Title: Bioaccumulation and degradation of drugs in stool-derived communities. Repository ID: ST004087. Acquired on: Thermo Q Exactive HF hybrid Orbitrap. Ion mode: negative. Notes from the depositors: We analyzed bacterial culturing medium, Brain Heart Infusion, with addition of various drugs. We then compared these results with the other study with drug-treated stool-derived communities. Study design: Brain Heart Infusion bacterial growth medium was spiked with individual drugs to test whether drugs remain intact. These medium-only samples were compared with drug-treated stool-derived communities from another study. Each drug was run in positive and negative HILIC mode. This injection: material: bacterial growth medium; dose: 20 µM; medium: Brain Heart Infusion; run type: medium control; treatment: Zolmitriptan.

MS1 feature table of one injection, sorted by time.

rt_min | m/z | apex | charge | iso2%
2.21 | 183.016 | 4.5e5 | - | -
2.21 | 272.125 | 4.5e5 | - | -
2.21 | 602.331 | 4.0e5 | - | -
2.21 | 185.165 | 3.9e5 | - | -
2.21 | 394.102 | 3.3e5 | - | -
2.21 | 174.839 | 3.2e5 | - | -
2.21 | 162.850 | 3.1e5 | - | -
2.21 | 359.147 | 3.1e5 | - | -
2.21 | 352.128 | 3.0e5 | - | -
2.21 | 465.194 | 3.0e5 | - | -
2.21 | 292.096 | 2.8e5 | - | -
2.21 | 320.125 | 2.8e5 | - | -
2.21 | 127.869 | 2.8e5 | - | -
2.21 | 268.088 | 2.7e5 | - | -
2.21 | 473.254 | 2.5e5 | - | -
2.21 | 172.842 | 2.4e5 | - | -
2.21 | 372.155 | 2.2e5 | - | -
2.21 | 285.146 | 2.1e5 | - | -
2.21 | 340.125 | 2.1e5 | - | -
2.21 | 83.529 | 1.9e5 | - | -
2.21 | 336.133 | 1.9e5 | - | -
2.21 | 413.205 | 1.8e5 | - | -
2.21 | 66.283 | 1.8e5 | - | -
2.21 | 285.076 | 1.7e5 | - | -
2.21 | 83.530 | 1.7e5 | - | -
2.21 | 158.809 | 1.4e5 | - | -
2.21 | 386.157 | 1.3e5 | - | -
2.21 | 482.262 | 1.3e5 | - | -
2.22 | 380.141 | 1.4e6 | - | -
2.22 | 564.260 | 1.3e6 | 1 | 34
2.22 | 210.931 | 5.9e5 | - | -
2.22 | 132.946 | 5.6e5 | - | -
2.22 | 407.113 | 4.5e5 | - | -
2.22 | 227.033 | 3.8e5 | - | -
2.22 | 482.299 | 3.5e5 | - | -
2.22 | 162.825 | 2.7e5 | - | -
2.22 | 170.833 | 2.3e5 | - | -
2.22 | 269.037 | 2.2e5 | - | -
2.22 | 651.326 | 2.1e5 | - | -
2.22 | 185.031 | 2.0e5 | - | -
2.22 | 66.284 | 1.9e5 | - | -
2.22 | 302.561 | 1.8e5 | - | -
2.23 | 153.868 | 1.1e6 | - | -
2.23 | 417.218 | 7.0e5 | - | -
2.23 | 453.195 | 5.5e5 | - | -
2.23 | 270.146 | 2.2e5 | - | -
2.23 | 248.104 | 1.8e5 | - | -
2.23 | 100.933 | 1.7e5 | - | -
2.23 | 384.169 | 1.6e5 | - | -
2.23 | 74.535 | 1.4e5 | - | -
2.23 | 217.083 | 1.3e5 | - | -
2.23 | 427.185 | 1.3e6 | - | -
2.23 | 155.865 | 8.4e5 | - | -
2.23 | 290.139 | 8.4e5 | - | -
2.23 | 314.063 | 4.4e5 | - | -
2.23 | 429.182 | 4.3e5 | - | -
2.23 | 326.115 | 3.7e5 | - | -
2.23 | 174.946 | 3.7e5 | - | -
2.23 | 328.113 | 3.4e5 | - | -
2.23 | 372.144 | 3.2e5 | - | -
2.23 | 230.153 | 2.8e5 | - | -
2.23 | 292.136 | 2.4e5 | - | -
2.23 | 264.099 | 2.2e5 | - | -
2.23 | 274.141 | 2.1e5 | - | -
2.23 | 455.192 | 2.0e5 | - | -
2.23 | 236.929 | 1.9e5 | - | -
2.23 | 78.958 | 1.9e5 | - | -
2.23 | 154.868 | 1.6e5 | - | -
2.24 | 134.894 | 1.3e6 | - | -
2.24 | 70.945 | 7.4e5 | - | -
2.24 | 72.942 | 5.4e5 | - | -
2.24 | 140.975 | 5.3e5 | - | -
2.24 | 332.126 | 4.9e5 | - | -
2.24 | 142.972 | 4.9e5 | - | -
2.24 | 368.102 | 4.8e5 | 1 | 38
2.24 | 136.891 | 4.8e5 | - | -
2.24 | 327.135 | 4.1e5 | - | -
2.24 | 87.972 | 3.8e5 | - | -
2.24 | 195.976 | 3.6e5 | - | -
2.24 | 193.979 | 2.8e5 | - | -
2.24 | 279.099 | 2.7e5 | - | -
2.24 | 363.112 | 2.6e5 | - | -
2.24 | 89.969 | 2.1e5 | - | -
2.24 | 135.894 | 1.8e5 | - | -
2.24 | 144.969 | 1.7e5 | - | -
2.25 | 329.127 | 1.2e6 | 1 | 34
2.25 | 82.971 | 1.2e6 | - | -
2.25 | 251.059 | 6.3e5 | - | -
2.25 | 158.045 | 3.7e5 | - | -
2.25 | 265.083 | 1.7e5 | - | -
2.25 | 301.060 | 1.7e5 | - | -
2.25 | 157.862 | 1.6e5 | - | -
2.25 | 172.957 | 1.5e5 | - | -
2.25 | 226.049 | 1.4e5 | - | -
2.26 | 200.067 | 9.3e5 | - | -
2.26 | 328.094 | 9.3e5 | - | -
2.26 | 221.024 | 6.5e5 | - | -
2.26 | 238.041 | 6.3e5 | - | -
2.26 | 215.082 | 3.5e5 | - | -
2.26 | 319.094 | 2.6e5 | - | -
2.26 | 428.189 | 2.6e5 | - | -
2.26 | 315.057 | 1.1e6 | - | -
2.26 | 217.030 | 8.1e5 | - | -
2.26 | 488.262 | 7.1e5 | - | -
2.26 | 362.186 | 6.3e5 | - | -
2.26 | 370.154 | 5.8e5 | - | -
2.26 | 334.177 | 5.7e5 | - | -
2.26 | 170.056 | 5.5e5 | - | -
2.26 | 228.037 | 5.1e5 | - | -
2.26 | 158.082 | 4.7e5 | - | -
2.26 | 152.002 | 4.4e5 | - | -
2.26 | 423.181 | 4.3e5 | - | -
2.26 | 167.001 | 4.2e5 | - | -
2.26 | 164.002 | 4.0e5 | - | -
2.26 | 425.193 | 3.6e5 | - | -
2.26 | 320.102 | 3.5e5 | - | -
2.26 | 483.246 | 3.5e5 | - | -
2.26 | 330.167 | 3.3e5 | - | -
2.26 | 212.056 | 3.2e5 | - | -
2.26 | 239.044 | 2.9e5 | - | -
2.26 | 160.270 | 2.2e5 | - | -
2.26 | 491.215 | 2.2e5 | - | -
2.26 | 88.003 | 2.1e5 | - | -
2.26 | 161.416 | 2.0e5 | - | -
2.26 | 146.045 | 2.0e5 | - | -
2.26 | 247.039 | 1.6e5 | - | -
2.26 | 199.108 | 1.6e5 | - | -
2.27 | 286.141 | 1.3e6 | 1 | -
2.27 | 182.031 | 1.2e6 | - | -
2.27 | 369.178 | 1.2e6 | 1 | -
2.27 | 205.839 | 1.1e6 | - | -
2.27 | 245.114 | 1.0e6 | - | -
2.27 | 252.057 | 9.9e5 | - | -
2.27 | 207.836 | 9.8e5 | - | -
2.27 | 231.932 | 9.3e5 | - | -
2.27 | 366.180 | 9.2e5 | - | -
2.27 | 300.157 | 7.1e5 | - | -
2.27 | 316.151 | 6.3e5 | - | -
2.27 | 247.049 | 6.1e5 | - | -
2.27 | 231.098 | 5.6e5 | - | -
2.27 | 527.192 | 5.4e5 | - | -
2.27 | 215.067 | 5.2e5 | - | -
2.27 | 228.088 | 4.4e5 | - | -
2.27 | 257.115 | 3.8e5 | - | -
2.27 | 386.157 | 3.8e5 | - | -
2.27 | 125.872 | 3.7e5 | - | -
2.27 | 442.231 | 3.7e5 | - | -
2.27 | 449.181 | 3.4e5 | - | -
2.27 | 252.112 | 3.4e5 | - | -
2.27 | 132.867 | 3.3e5 | - | -
2.27 | 495.206 | 3.2e5 | - | -
2.27 | 360.178 | 2.9e5 | - | -
2.27 | 462.246 | 2.9e5 | - | -
2.27 | 183.082 | 2.8e5 | - | -
2.27 | 209.834 | 2.7e5 | - | -
2.27 | 393.192 | 2.7e5 | - | -
2.27 | 301.141 | 2.7e5 | - | -
2.27 | 134.864 | 2.4e5 | - | -
2.27 | 245.078 | 2.3e5 | - | -
2.27 | 192.066 | 1.9e5 | - | -
2.27 | 443.288 | 1.8e5 | - | -
2.27 | 267.010 | 1.6e5 | - | -
2.27 | 160.061 | 1.5e5 | - | -
2.27 | 172.097 | 1.4e5 | - | -
2.27 | 144.991 | 1.4e5 | - | -
2.27 | 479.265 | 1.4e5 | - | -
2.28 | 466.231 | 5.6e5 | - | -
2.28 | 457.163 | 4.4e5 | - | -
2.28 | 239.059 | 2.8e5 | - | -
2.28 | 144.066 | 2.4e5 | - | -
2.28 | 364.186 | 1.9e5 | - | -
2.28 | 314.209 | 1.4e6 | 1 | -
2.28 | 68.995 | 9.4e5 | - | -
2.28 | 279.012 | 8.3e5 | - | -
2.28 | 551.320 | 5.9e5 | 1 | -
2.28 | 332.165 | 4.5e5 | - | -
2.28 | 293.139 | 4.4e5 | - | -
2.28 | 95.807 | 3.7e5 | - | -
2.28 | 331.207 | 3.0e5 | - | -
2.28 | 95.809 | 2.9e5 | - | -
2.28 | 415.202 | 2.7e5 | - | -
2.28 | 196.072 | 2.6e5 | - | -
2.28 | 105.018 | 1.4e5 | - | -
2.29 | 467.192 | 1.2e6 | 1 | -
2.29 | 238.004 | 9.5e5 | - | -
2.29 | 184.072 | 7.1e5 | - | -
2.29 | 165.068 | 5.3e5 | - | -
2.29 | 210.077 | 5.1e5 | - | -
2.29 | 241.038 | 4.5e5 | - | -
2.29 | 360.977 | 4.3e5 | - | -
2.29 | 116.050 | 4.1e5 | - | -
2.29 | 208.114 | 4.1e5 | - | -
2.29 | 249.088 | 3.5e5 | - | -
2.29 | 312.193 | 1.2e5 | - | -
2.30 | 417.226 | 1.3e6 | - | -
2.30 | 316.140 | 5.6e5 | - | -
2.30 | 454.967 | 4.4e5 | - | -
2.30 | 310.002 | 3.4e5 | - | -
2.30 | 316.021 | 3.0e5 | - | -
2.30 | 551.154 | 2.8e5 | - | -
2.30 | 62.008 | 2.0e5 | - | -
2.30 | 62.009 | 2.0e5 | - | -
2.30 | 489.889 | 1.5e5 | - | -
2.30 | 164.664 | 1.4e5 | - | -
2.30 | 163.482 | 1.3e5 | - | -
2.30 | 291.146 | 1.4e6 | 1 | -
2.30 | 120.927 | 5.9e5 | - | -
2.30 | 499.917 | 5.8e5 | - | -
2.30 | 242.078 | 5.5e5 | - | -
2.30 | 238.131 | 4.2e5 | - | -
2.30 | 303.168 | 3.6e5 | - | -
2.30 | 257.162 | 3.4e5 | - | -
2.30 | 410.170 | 3.3e5 | - | -
2.30 | 288.084 | 3.2e5 | - | -
2.30 | 583.879 | 2.8e5 | - | -
2.30 | 501.916 | 2.6e5 | - | -
2.30 | 342.178 | 2.3e5 | - | -
2.30 | 543.190 | 2.2e5 | - | -
2.30 | 667.841 | 1.9e5 | - | -
2.30 | 384.154 | 1.8e5 | - | -
2.31 | 397.246 | 7.6e5 | 1 | -
2.31 | 431.230 | 4.6e5 | 1 | -
2.31 | 337.152 | 4.2e5 | - | -
2.31 | 370.815 | 3.4e5 | - | -
2.31 | 333.122 | 3.2e5 | - | -
2.31 | 211.062 | 2.6e5 | - | -
2.31 | 288.851 | 2.5e5 | - | -
2.31 | 372.812 | 2.5e5 | - | -
2.31 | 300.135 | 1.8e5 | - | -
2.31 | 456.775 | 1.5e5 | - | -
2.31 | 257.068 | 1.5e5 | - | -
2.32 | 363.179 | 1.1e6 | - | -
2.32 | 291.099 | 1.1e6 | 1 | -
2.32 | 247.112 | 6.7e5 | - | -
2.32 | 409.184 | 6.3e5 | 1 | -
2.32 | 298.010 | 4.5e5 | - | -
2.32 | 164.030 | 3.1e5 | - | -
2.32 | 716.690 | 2.3e5 | - | -
2.32 | 153.032 | 1.9e5 | - | -
2.32 | 375.060 | 1.6e5 | - | -
2.32 | 540.736 | 1.6e5 | - | -
2.32 | 211.082 | 1.6e5 | - | -
2.32 | 245.093 | 1.4e5 | - | -
2.32 | 383.970 | 1.4e5 | - | -
2.32 | 261.125 | 1.3e6 | - | -
2.32 | 464.805 | 1.2e6 | 1 | 44
2.32 | 548.767 | 9.7e5 | 1 | 44
2.32 | 299.138 | 7.0e5 | - | -
2.32 | 425.205 | 5.8e5 | 1 | -
2.32 | 381.972 | 5.3e5 | - | -
2.32 | 632.729 | 4.9e5 | - | -
2.32 | 465.933 | 3.3e5 | - | -
2.32 | 549.895 | 2.8e5 | - | -
2.32 | 633.856 | 2.5e5 | - | -
2.32 | 634.727 | 2.3e5 | - | -
2.32 | 345.086 | 1.8e5 | - | -
2.32 | 454.777 | 1.7e5 | - | -
2.32 | 279.084 | 1.6e5 | - | -
2.32 | 131.084 | 1.5e5 | - | -
2.32 | 718.689 | 1.3e5 | - | -
2.33 | 200.067 | 5.3e5 | - | -
2.33 | 170.057 | 3.3e5 | - | -
2.33 | 224.115 | 3.0e5 | - | -
2.33 | 176.092 | 2.1e5 | - | -
2.33 | 538.738 | 1.6e5 | - | -
2.33 | 439.220 | 1.6e5 | - | -
2.34 | 197.066 | 7.6e5 | - | -
2.34 | 243.062 | 5.4e5 | 1 | -
2.34 | 429.218 | 4.3e5 | 1 | -
2.34 | 196.947 | 2.2e5 | - | -
2.34 | 468.148 | 2.1e5 | - | -
2.34 | 282.156 | 1.5e5 | - | -
2.34 | 318.158 | 1.0e6 | - | -
2.34 | 311.102 | 1.0e6 | 1 | 8
2.34 | 293.151 | 6.3e5 | 1 | -
2.34 | 332.165 | 4.4e5 | 1 | -
2.34 | 364.163 | 4.0e5 | - | -
2.34 | 395.063 | 2.1e5 | - | -
2.34 | 389.194 | 2.0e5 | - | -
2.34 | 141.066 | 1.4e5 | - | -
2.35 | 310.151 | 7.8e5 | - | -
2.35 | 333.178 | 5.5e5 | - | -
2.35 | 287.173 | 4.1e5 | - | -
2.35 | 616.245 | 1.3e5 | - | -
2.36 | 146.938 | 3.8e5 | - | -
2.36 | 237.099 | 3.5e5 | - | -
2.36 | 165.022 | 1.5e5 | - | -
2.37 | 190.928 | 6.6e5 | - | -
2.37 | 210.125 | 6.0e5 | - | -
2.37 | 357.215 | 5.6e5 | 1 | -
2.37 | 185.045 | 4.8e5 | - | -
2.37 | 362.176 | 3.8e5 | - | -
2.37 | 228.137 | 2.2e5 | - | -
2.37 | 421.222 | 2.2e5 | - | -
2.37 | 260.071 | 1.7e5 | - | -
2.37 | 123.056 | 1.7e5 | - | -
2.37 | 232.119 | 1.5e5 | - | -
2.37 | 323.149 | 1.3e5 | - | -
2.37 | 183.041 | 1.3e5 | - | -
2.37 | 265.989 | 1.2e6 | - | -
2.37 | 527.247 | 1.1e6 | 1 | -
2.37 | 71.013 | 8.3e5 | - | -
2.37 | 361.107 | 7.1e5 | 1 | -
2.37 | 229.083 | 6.5e5 | - | -
2.37 | 360.131 | 5.7e5 | - | -
2.37 | 210.088 | 5.3e5 | - | -
2.37 | 364.188 | 5.1e5 | 1 | -
2.37 | 348.160 | 4.8e5 | - | -
2.37 | 201.088 | 4.8e5 | - | -
2.37 | 61.987 | 4.7e5 | - | -
2.37 | 480.257 | 4.7e5 | 1 | -
2.37 | 267.986 | 4.1e5 | - | -
2.37 | 401.241 | 4.0e5 | - | -
2.37 | 491.194 | 4.0e5 | 1 | -
2.37 | 448.231 | 3.9e5 | - | -
2.37 | 360.099 | 3.9e5 | - | -
2.37 | 406.105 | 3.5e5 | 1 | -
2.37 | 180.899 | 2.5e5 | - | -
2.37 | 94.994 | 2.4e5 | - | -
2.37 | 399.189 | 2.2e5 | - | -
2.37 | 454.268 | 2.2e5 | - | -
2.37 | 194.012 | 2.0e5 | - | -
2.37 | 424.122 | 1.9e5 | - | -
2.37 | 492.258 | 1.9e5 | - | -
2.37 | 461.241 | 1.8e5 | - | -
2.37 | 279.099 | 1.8e5 | - | -
2.37 | 385.246 | 1.7e5 | - | -
2.37 | 263.117 | 1.7e5 | - | -
2.37 | 218.103 | 1.6e5 | - | -
2.37 | 415.257 | 1.6e5 | - | -
2.37 | 94.980 | 1.5e5 | - | -
2.37 | 687.421 | 1.5e5 | - | -
2.37 | 260.125 | 1.4e5 | - | -
2.37 | 359.979 | 1.3e5 | - | -
2.37 | 477.284 | 1.3e5 | - | -
2.37 | 458.160 | 1.3e5 | - | -
2.38 | 266.088 | 1.1e6 | - | -
2.38 | 256.059 | 8.3e5 | - | -
2.38 | 254.067 | 8.2e5 | 1 | -
2.38 | 143.034 | 7.3e5 | - | -
2.38 | 189.040 | 6.8e5 | - | -
2.38 | 101.024 | 5.7e5 | - | -
2.38 | 366.046 | 5.0e5 | - | -
2.38 | 350.172 | 4.9e5 | - | -
2.38 | 336.170 | 4.7e5 | - | -
2.38 | 272.125 | 4.1e5 | - | -
2.38 | 377.194 | 3.8e5 | - | -
2.38 | 128.071 | 3.7e5 | - | -
2.38 | 220.082 | 3.7e5 | - | -
2.38 | 501.305 | 3.5e5 | - | -
2.38 | 334.178 | 3.5e5 | - | -
2.38 | 371.230 | 3.4e5 | - | -
2.38 | 284.071 | 3.3e5 | - | -
2.38 | 537.305 | 3.2e5 | 1 | -
2.38 | 354.126 | 3.0e5 | - | -
2.38 | 172.061 | 3.0e5 | - | -
2.38 | 274.023 | 3.0e5 | - | -
2.38 | 311.108 | 2.9e5 | - | -
2.38 | 352.165 | 2.7e5 | - | -
2.38 | 286.141 | 2.6e5 | - | -
2.38 | 275.089 | 2.6e5 | - | -
2.38 | 356.138 | 2.6e5 | - | -
2.38 | 389.182 | 2.3e5 | - | -
2.38 | 243.146 | 2.2e5 | - | -
2.38 | 174.077 | 2.1e5 | - | -
2.38 | 317.021 | 2.0e5 | - | -
2.38 | 74.024 | 2.0e5 | - | -
2.38 | 240.099 | 2.0e5 | - | -
2.38 | 242.052 | 1.8e5 | - | -
2.38 | 289.141 | 1.8e5 | - | -
2.38 | 235.072 | 1.7e5 | - | -
2.38 | 390.152 | 1.7e5 | - | -
2.39 | 174.040 | 1.2e6 | - | -
2.39 | 296.099 | 9.9e5 | - | -
2.39 | 279.135 | 8.9e5 | 1 | -
2.39 | 551.284 | 8.8e5 | 1 | -
2.39 | 545.284 | 7.2e5 | 1 | -
2.39 | 356.183 | 6.8e5 | - | -
2.39 | 364.128 | 5.0e5 | 1 | 37
2.39 | 201.124 | 4.7e5 | - | -
2.39 | 387.150 | 4.2e5 | - | -
2.39 | 324.193 | 3.4e5 | - | -
2.39 | 453.236 | 3.1e5 | - | -
2.39 | 395.167 | 3.1e5 | - | -
2.39 | 313.114 | 2.9e5 | - | -
2.39 | 427.256 | 2.8e5 | - | -
2.39 | 298.177 | 2.6e5 | - | -
2.39 | 231.098 | 2.5e5 | - | -
2.39 | 615.315 | 2.1e5 | - | -
2.39 | 356.124 | 1.8e5 | - | -
2.39 | 429.272 | 1.7e5 | - | -
2.39 | 147.066 | 1.6e5 | - | -
2.39 | 334.076 | 1.5e5 | - | -
2.39 | 144.991 | 1.4e5 | - | -
2.39 | 413.241 | 1.4e5 | - | -
2.39 | 171.077 | 1.4e5 | - | -
2.39 | 498.213 | 1.3e5 | - | -
2.39 | 315.120 | 1.3e5 | - | -
2.40 | 393.200 | 8.4e5 | - | -
2.40 | 188.056 | 8.3e5 | 1 | -
